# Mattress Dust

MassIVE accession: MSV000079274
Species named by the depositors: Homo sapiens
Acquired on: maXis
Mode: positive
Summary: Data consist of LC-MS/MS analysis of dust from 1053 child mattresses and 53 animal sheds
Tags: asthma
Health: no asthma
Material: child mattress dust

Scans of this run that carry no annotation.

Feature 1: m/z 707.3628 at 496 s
587.4055 , 29
606.4223 , 35
607.4326 , 50
707.3622 , 999

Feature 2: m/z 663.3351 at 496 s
133.0882 , 37
543.3781 , 62
563.3912 , 39
663.3358 , 999

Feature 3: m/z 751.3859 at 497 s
649.4639 , 54
650.4535 , 50
651.4576 , 89
751.3868 , 999

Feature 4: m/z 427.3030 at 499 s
427.3042 , 999

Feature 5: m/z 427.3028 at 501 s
309.2780 , 110
385.1683 , 51
427.3022 , 999

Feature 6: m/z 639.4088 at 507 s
553.3026 , 56
639.4081 , 999

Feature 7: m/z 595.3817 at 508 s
509.2812 , 63
595.3818 , 999

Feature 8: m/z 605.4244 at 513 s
605.4223 , 999

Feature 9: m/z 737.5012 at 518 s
737.3654 , 21
737.5008 , 999

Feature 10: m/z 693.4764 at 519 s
692.3209 , 7
693.4763 , 999

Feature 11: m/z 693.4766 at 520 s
177.1082 , 18
693.4759 , 999

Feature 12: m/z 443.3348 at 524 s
441.3171 , 201
443.3345 , 999

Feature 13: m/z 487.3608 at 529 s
485.3448 , 310
487.3599 , 999

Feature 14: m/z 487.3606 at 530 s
485.3434 , 259
487.3616 , 999

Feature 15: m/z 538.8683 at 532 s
102.0667 , 288
133.0857 , 896
144.0742 , 453
166.0902 , 636
177.1120 , 999
222.1320 , 256
283.2610 , 300
289.1673 , 507
333.1911 , 599
334.1974 , 352
340.3211 , 450
375.1996 , 579
377.2212 , 590
386.1828 , 363
413.2940 , 245
457.3064 , 263

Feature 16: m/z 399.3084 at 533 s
397.2933 , 154
399.3087 , 999

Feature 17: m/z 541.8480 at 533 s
133.0848 , 67
177.1092 , 52
221.1362 , 51
331.1763 , 52
333.1895 , 52
334.2065 , 48
340.3188 , 67
377.2166 , 82
541.8484 , 999

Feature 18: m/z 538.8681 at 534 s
133.0874 , 999
144.0748 , 543
177.1119 , 569
333.1918 , 494
340.3277 , 469
375.2034 , 409
377.2174 , 445
481.2596 , 280
525.2847 , 373

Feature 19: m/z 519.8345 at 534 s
133.0882 , 49
144.0772 , 61
160.9734 , 57
162.9883 , 53
166.0912 , 51
177.1120 , 95
178.1182 , 46
188.1037 , 34
289.1620 , 41
333.1938 , 58
359.2100 , 37
375.2112 , 35
377.2164 , 71
397.1312 , 38
517.3717 , 229
519.8331 , 999

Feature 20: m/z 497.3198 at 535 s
133.0849 , 85
144.0763 , 65
166.0899 , 30
177.1122 , 55
188.1036 , 20
333.1897 , 47
334.1952 , 19
377.2191 , 19
413.2864 , 19
419.2176 , 19
427.2070 , 40
437.2285 , 24
463.2499 , 29
481.2595 , 38
494.3026 , 32
494.8150 , 18
497.3205 , 999

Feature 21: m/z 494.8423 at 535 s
102.0689 , 250
133.0856 , 850
144.0755 , 949
166.0899 , 452
177.1119 , 999
221.1411 , 398
289.1644 , 403
333.1893 , 477
334.1967 , 305
377.2115 , 518
378.2162 , 223
385.2560 , 237
399.2712 , 235
419.2250 , 208
437.2340 , 338
443.2959 , 202
463.2483 , 200
481.2635 , 219
482.2670 , 421

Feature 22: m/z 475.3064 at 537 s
133.0859 , 43
144.0757 , 74
177.1096 , 58
221.1401 , 35
289.1649 , 27
333.1874 , 46
334.1823 , 31
375.2050 , 43
377.2141 , 25
437.2393 , 44
463.2378 , 26
472.2934 , 49
472.8022 , 32
473.3409 , 144
475.3064 , 999

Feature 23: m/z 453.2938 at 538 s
133.0883 , 145
144.0735 , 73
166.0921 , 43
177.1148 , 86
233.0657 , 45
289.1616 , 82
333.1879 , 88
377.2138 , 94
393.2068 , 60
421.2470 , 46
437.2425 , 80
450.7772 , 50
453.2920 , 999

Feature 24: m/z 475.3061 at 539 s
133.0874 , 117
144.0759 , 106
375.2143 , 83
377.2039 , 100
472.3040 , 78
473.3454 , 443
475.3057 , 999

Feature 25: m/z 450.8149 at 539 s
133.0850 , 999
144.0763 , 658
177.1120 , 803
277.0886 , 448
321.1277 , 427
333.1899 , 558
437.2209 , 626

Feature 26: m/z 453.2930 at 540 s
133.0865 , 76
289.1706 , 108
437.2274 , 78
450.7872 , 119
453.2932 , 999

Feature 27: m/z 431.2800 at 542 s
311.2951 , 999
312.2971 , 398
428.7743 , 45
429.3154 , 56
431.2780 , 181

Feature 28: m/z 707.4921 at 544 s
707.4919 , 999

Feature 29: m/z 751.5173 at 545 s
751.5174 , 999

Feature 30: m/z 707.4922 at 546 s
707.4927 , 999

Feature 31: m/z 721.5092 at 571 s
721.5103 , 999

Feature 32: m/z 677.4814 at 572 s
133.0869 , 23
677.4807 , 999

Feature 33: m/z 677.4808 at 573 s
283.2650 , 10
677.4816 , 999

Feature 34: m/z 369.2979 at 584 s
106.0854 , 100
311.2929 , 161
354.3698 , 46
369.2977 , 999

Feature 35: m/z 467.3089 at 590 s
144.0743 , 96
333.1869 , 87
437.2376 , 96
464.2924 , 90
467.3062 , 999

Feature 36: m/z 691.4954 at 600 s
691.0007 , 8
691.4962 , 999

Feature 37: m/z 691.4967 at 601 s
177.1123 , 6
691.4966 , 999

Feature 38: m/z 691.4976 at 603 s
691.4980 , 999

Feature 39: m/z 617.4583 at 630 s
341.0233 , 50
617.4590 , 999

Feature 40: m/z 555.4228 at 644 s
553.4128 , 43
555.4246 , 999
